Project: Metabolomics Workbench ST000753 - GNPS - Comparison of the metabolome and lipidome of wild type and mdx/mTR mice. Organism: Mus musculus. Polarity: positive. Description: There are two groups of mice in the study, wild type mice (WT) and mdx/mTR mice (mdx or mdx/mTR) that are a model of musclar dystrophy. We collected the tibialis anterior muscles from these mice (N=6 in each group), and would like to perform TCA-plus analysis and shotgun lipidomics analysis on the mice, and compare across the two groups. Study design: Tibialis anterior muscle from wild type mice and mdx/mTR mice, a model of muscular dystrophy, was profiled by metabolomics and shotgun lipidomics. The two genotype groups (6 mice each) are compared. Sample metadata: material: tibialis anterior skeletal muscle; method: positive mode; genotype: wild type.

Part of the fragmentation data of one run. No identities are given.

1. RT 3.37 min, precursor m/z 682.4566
strong (>30%): 682.447
medium (5-30%): 665.344 637.339 59.063
weak (<5%): 665.485 665.441 647.498 629.493 622.297 581.297 581.272 562.135 531.275 353.190 307.116 279.129 237.163 133.060 119.085

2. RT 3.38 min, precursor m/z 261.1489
strong (>30%): 159.995 140.003 98.976
medium (5-30%): 244.128 160.033 159.034 158.997 141.005 99.979
weak (<5%): 220.053

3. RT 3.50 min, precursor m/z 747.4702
strong (>30%): 747.473 674.382 618.318 562.251 506.192
medium (5-30%): 730.458 730.435 729.502 712.537 606.465 600.319 562.276 562.228 544.246 438.195 276.098 219.171 177.091
weak (<5%): 729.413 703.220 645.172 488.183 456.211 382.139 357.152 276.086 178.090 59.061

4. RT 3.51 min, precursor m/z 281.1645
strong (>30%): 281.164 151.027 150.026 149.023
medium (5-30%): 207.091 206.088
weak (<5%): 239.147 205.084 123.032 122.032 121.027 93.034

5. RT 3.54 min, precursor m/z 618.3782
strong (>30%): 618.381
medium (5-30%): 455.338 88.112
weak (<5%): 601.404 601.341 583.441 559.153 533.322 531.266 523.915 506.187 469.339 441.346 441.315 359.176 359.162 341.159 119.084 59.063

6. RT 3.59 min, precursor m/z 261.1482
strong (>30%): 261.149 201.059 159.008 158.989 141.001 140.008 98.977
medium (5-30%): 244.122 220.109 160.042 160.008 159.032 139.997 99.981 98.984 81.036 54.988

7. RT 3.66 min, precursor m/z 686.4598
strong (>30%): 391.282 279.159
medium (5-30%): 686.454 205.084 167.033 149.023
weak (<5%): 669.525 408.313 261.151 113.133

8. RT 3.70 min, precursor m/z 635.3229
strong (>30%): 635.325
medium (5-30%): 579.266 523.201 467.139
weak (<5%): 618.453 618.423 591.291 411.078 361.099 335.182 279.114 271.208 241.197 223.051 219.174 215.144 163.112

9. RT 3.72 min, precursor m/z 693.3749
strong (>30%): 693.379
medium (5-30%): 415.274 414.269 413.268
weak (<5%): 691.166 633.314 578.525 303.145 302.145 301.140 59.063

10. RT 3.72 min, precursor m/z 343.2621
strong (>30%): 343.260 302.145
medium (5-30%): 311.229 308.304 301.142 261.176 215.183 163.074 59.062
weak (<5%): 326.307 308.290 301.191 241.978 240.237 229.164 199.140 193.125 175.148 163.089 145.102 133.103 88.110

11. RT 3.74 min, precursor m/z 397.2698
strong (>30%): 379.304 365.338 337.244 285.167 173.041 155.031
medium (5-30%): 379.391 379.347 365.305 355.246 337.281 323.299 311.939 295.273 165.162 119.091 119.024 88.111 59.064
weak (<5%): 135.114 127.088 123.078 118.121 118.088 113.130 109.100

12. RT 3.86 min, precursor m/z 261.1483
strong (>30%): 160.000 98.975
medium (5-30%): 244.135 226.130 226.110 220.096 201.071 201.055 201.023 200.059 160.048 160.038 159.028 159.004 158.990 140.965 139.998 99.990 99.981
weak (<5%): 244.160 166.089 160.031 141.007 140.995 125.055

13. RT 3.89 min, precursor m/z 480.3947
strong (>30%): 480.395 88.112
medium (5-30%): 462.250 167.993 89.115
weak (<5%): 463.412 463.386 463.357 463.342 462.404 462.345 448.369 445.419 445.392 445.361 445.322 439.318 427.357 420.346 420.307 388.373 372.978 297.087 223.066 149.022 90.117 90.089 89.071

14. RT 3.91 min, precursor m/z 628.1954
strong (>30%): 628.195 371.102 355.070
medium (5-30%): 611.171 593.161 445.121 429.088 341.017 297.083 281.051 267.000 223.063
weak (<5%): 389.119 241.074 207.034 149.045 73.048

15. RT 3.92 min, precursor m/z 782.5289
strong (>30%): 764.523 184.073
weak (<5%): 764.457 723.491 720.730 641.499 623.478 413.262

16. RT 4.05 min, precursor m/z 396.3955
strong (>30%): 396.395 59.063
medium (5-30%): 379.357 379.314 378.339 378.124 364.329 355.212 347.301 295.192 118.123
weak (<5%): 379.332 379.224 378.209 361.345 361.300 361.272 361.238 338.343 312.199 283.192 239.150 172.042 154.031 125.131 118.085 97.101 88.115

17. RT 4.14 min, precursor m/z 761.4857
strong (>30%): 761.486 219.174
medium (5-30%): 744.461
weak (<5%): 688.395 632.332 203.142 184.074 179.106

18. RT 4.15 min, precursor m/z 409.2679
strong (>30%): 409.271 392.288 150.026 149.022
medium (5-30%): 280.164 279.161 168.035 167.031
weak (<5%): 391.354 391.331 391.279 377.342 377.300 262.148 261.144 122.028 121.030 113.134 72.091 71.086 57.074

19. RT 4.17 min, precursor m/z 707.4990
strong (>30%): 707.490
medium (5-30%): 634.386 578.325 429.239 219.173
weak (<5%): 690.455 690.411 647.390 647.362 647.234 472.264 416.215 413.265 393.306 317.120 254.114 186.077 185.076 184.069 163.113 88.113 59.062

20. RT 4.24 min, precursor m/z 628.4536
strong (>30%): 611.430 371.107 177.091
medium (5-30%): 626.432 611.482 481.391 477.351 453.348 445.114 415.234 355.215 355.076 355.063 350.336 281.052 223.071 119.085
weak (<5%): 593.517 569.364 568.232 414.277 413.287 341.015 341.008 302.151 177.111 133.067 59.063

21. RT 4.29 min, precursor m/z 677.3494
strong (>30%): 677.345
medium (5-30%): 617.176 59.062
weak (<5%): 675.177 659.528 645.505 633.278 617.294 617.243 616.188 579.547 579.523 536.445 413.276 399.294 398.289 384.184 286.176 174.129 101.106

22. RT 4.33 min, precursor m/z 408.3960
strong (>30%): 391.283 149.023
medium (5-30%): 279.158 167.033
weak (<5%): 261.149 121.028 113.131 71.086 57.072

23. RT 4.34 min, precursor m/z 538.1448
strong (>30%): 538.143 521.120 281.050 223.063 207.033
medium (5-30%): 503.111 299.060 297.082
weak (<5%): 520.383 520.365 480.276 480.243 477.948 475.959 433.853 415.032 397.372 373.931 341.019 283.062 265.006 225.038 190.997 177.066 167.989 147.064 88.113

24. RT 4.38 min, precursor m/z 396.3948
strong (>30%): 396.393 59.062
medium (5-30%): 379.339 378.355 378.320 295.195 118.126 118.087
weak (<5%): 379.369 379.350 379.325 379.306 379.263 378.128 361.365 361.311 338.332 314.287 301.298 289.971 218.055 184.115 161.106 118.119 103.131 88.112 59.089 57.072

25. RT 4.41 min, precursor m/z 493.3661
strong (>30%): 102.128
medium (5-30%): 461.398 435.260 223.055 103.132 103.085
weak (<5%): 476.304 475.454 461.375 452.366 392.294 392.279 391.306 361.357 279.121 261.150 167.032 159.081 149.019 147.117 105.077 88.111 60.082 59.060

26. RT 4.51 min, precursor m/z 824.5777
strong (>30%): 824.569 806.561
medium (5-30%): 665.514 184.073
weak (<5%): 788.530 683.518 341.306 185.076

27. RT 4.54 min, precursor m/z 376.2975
strong (>30%): 376.295 341.304
medium (5-30%): 359.321 359.195 256.965
weak (<5%): 359.359 341.196 341.144 185.194 157.087 123.080 88.118

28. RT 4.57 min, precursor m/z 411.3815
strong (>30%): 411.386 109.103
medium (5-30%): 393.370 267.270 127.114
weak (<5%): 394.299 393.392 393.332 393.283 351.322 325.305 179.173 167.087 151.029 132.138 111.122 88.112 81.076 81.068 79.053 69.071 67.056 57.074

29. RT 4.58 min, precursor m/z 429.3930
strong (>30%): 411.384 393.375 109.101
medium (5-30%): 267.274 127.112 67.056
weak (<5%): 412.401 412.384 191.111 160.060 151.150 119.086 95.084 81.072 59.063 57.071

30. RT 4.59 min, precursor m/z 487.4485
strong (>30%): 438.370 420.378 209.074 59.063
medium (5-30%): 452.433 452.382 427.349 427.274 427.257 427.241 406.403 406.360 392.361 378.354 367.289 209.127 209.116 97.087 88.117 88.113
weak (<5%): 97.073

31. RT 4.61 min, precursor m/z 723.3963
strong (>30%): 622.313 102.128
medium (5-30%): 621.312 510.190 103.132 103.088
weak (<5%): 721.127 101.108

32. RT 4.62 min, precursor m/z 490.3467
strong (>30%): 473.315 361.192
medium (5-30%): 490.345 417.257 305.128
weak (<5%): 455.326 249.063 100.114

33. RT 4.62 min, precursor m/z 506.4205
strong (>30%): 489.313 88.112
medium (5-30%): 489.214 488.427 471.391 471.258 464.377 446.379 442.352 433.262 433.246 428.346 377.182 377.089 227.206 147.017
weak (<5%): 377.197 197.081 171.134 116.109

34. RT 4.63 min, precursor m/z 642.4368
strong (>30%): 625.321
medium (5-30%): 642.443 625.411 569.259 568.257 513.193 512.196 505.356 487.343 385.294
weak (<5%): 624.325 607.520 511.186 457.123 456.125 369.223 282.122 281.113 273.208 272.212 239.236 119.085 105.070

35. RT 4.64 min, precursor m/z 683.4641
strong (>30%): 623.319
medium (5-30%): 683.460 622.310 567.253 511.193 510.192
weak (<5%): 643.299 621.312 566.251 509.193 455.130 454.126 453.123 337.182 336.177 335.177 280.121 279.115 272.209 271.208 224.057 223.052

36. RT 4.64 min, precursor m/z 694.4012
strong (>30%): 694.400
medium (5-30%): 579.534 74.098
weak (<5%): 692.194 643.290 621.307

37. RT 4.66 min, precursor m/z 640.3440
strong (>30%): 623.316
medium (5-30%): 640.343 622.314 567.254 566.251 511.191 510.190 455.129
weak (<5%): 621.329 509.183 454.127 453.124 337.184 336.181 335.176 281.121 280.118 279.115 273.211 272.209 271.206 225.057 224.055 223.051 215.142

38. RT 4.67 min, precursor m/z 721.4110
strong (>30%): 721.412
medium (5-30%): 101.108
weak (<5%): 719.112 703.297 622.314 621.310 184.071 101.072 100.113 59.063

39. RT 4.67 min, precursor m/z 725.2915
strong (>30%): 725.291 643.292
medium (5-30%): 684.237 624.318
weak (<5%): 641.252 623.318 622.315 104.072 103.131 102.128

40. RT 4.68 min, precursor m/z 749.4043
strong (>30%): 749.405 129.102
medium (5-30%): 643.290 621.318 184.072 87.056
weak (<5%): 731.510 719.288 719.264 708.211 696.255 696.227 651.531 643.324 622.338 608.469 560.470 185.079 129.140 128.115

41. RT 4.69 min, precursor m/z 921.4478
strong (>30%): 921.448 643.293
medium (5-30%): 301.140

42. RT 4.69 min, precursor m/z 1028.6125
strong (>30%): 638.337 621.309
medium (5-30%): 1028.614 565.247
weak (<5%): 509.190 391.284 335.172

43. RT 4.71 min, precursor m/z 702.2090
strong (>30%): 702.213 644.299 445.121 429.089 371.101 355.071
medium (5-30%): 667.182 643.295 341.018 297.081 281.051 267.003 223.064
weak (<5%): 685.203 685.183 651.141 519.135 503.110 503.094 463.137 389.100 315.098 241.075 221.086 207.030 149.047 147.066 73.050

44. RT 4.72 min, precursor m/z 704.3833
strong (>30%): 644.297 373.099
medium (5-30%): 704.383 669.179 645.296 643.295 621.311 447.118 446.122 445.123 431.087 430.087 429.092 372.103 371.104 357.068 356.071 355.069 343.019 342.015 341.017 297.083 283.050 281.054 223.064 84.082
weak (<5%): 266.997 225.062

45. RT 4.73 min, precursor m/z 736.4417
strong (>30%): 736.443 547.473
medium (5-30%): 623.316 116.143
weak (<5%): 719.493 719.463 719.429 695.229 676.443 623.373 622.311 621.506 621.314 621.285 595.465 511.188 509.197 345.201 184.076 116.107 116.030 115.086

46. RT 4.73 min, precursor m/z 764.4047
strong (>30%): 621.311
medium (5-30%): 746.509 704.308 663.322 623.498 565.251 509.187 143.154
weak (<5%): 643.288 579.539 453.114 385.270 383.257 335.177 279.111 271.208 184.075 144.157 144.140 144.109 143.119 102.092

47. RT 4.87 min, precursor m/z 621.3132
strong (>30%): 621.311
medium (5-30%): 565.248 509.186
weak (<5%): 591.299 535.238 479.175 453.122 433.153 397.061 377.090 363.169 335.177 321.034 279.115 271.206 223.052 117.010

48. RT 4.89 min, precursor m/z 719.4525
strong (>30%): 719.453 441.298 301.140
medium (5-30%): 465.343 184.072
weak (<5%): 701.580 661.240 617.190 604.540 547.465 465.330 441.396 363.352

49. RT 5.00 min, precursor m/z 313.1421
strong (>30%): 313.146 149.023 91.055
medium (5-30%): 205.087
weak (<5%): 296.222 254.155 245.230 239.071 212.136 212.081 205.077 150.026 121.029 119.084 65.040

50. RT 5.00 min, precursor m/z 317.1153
strong (>30%): 317.116
medium (5-30%): 274.985 256.966
weak (<5%): 282.259 282.245 264.242 142.083 98.974 59.060

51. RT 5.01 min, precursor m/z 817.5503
strong (>30%): 817.549 688.395
medium (5-30%): 800.519 744.463 632.331 526.293 470.231 219.174 179.107
weak (<5%): 814.925 800.569 782.495 670.398 582.344 576.285 576.265 413.261 364.189 346.167 318.174 308.123 203.145 163.111
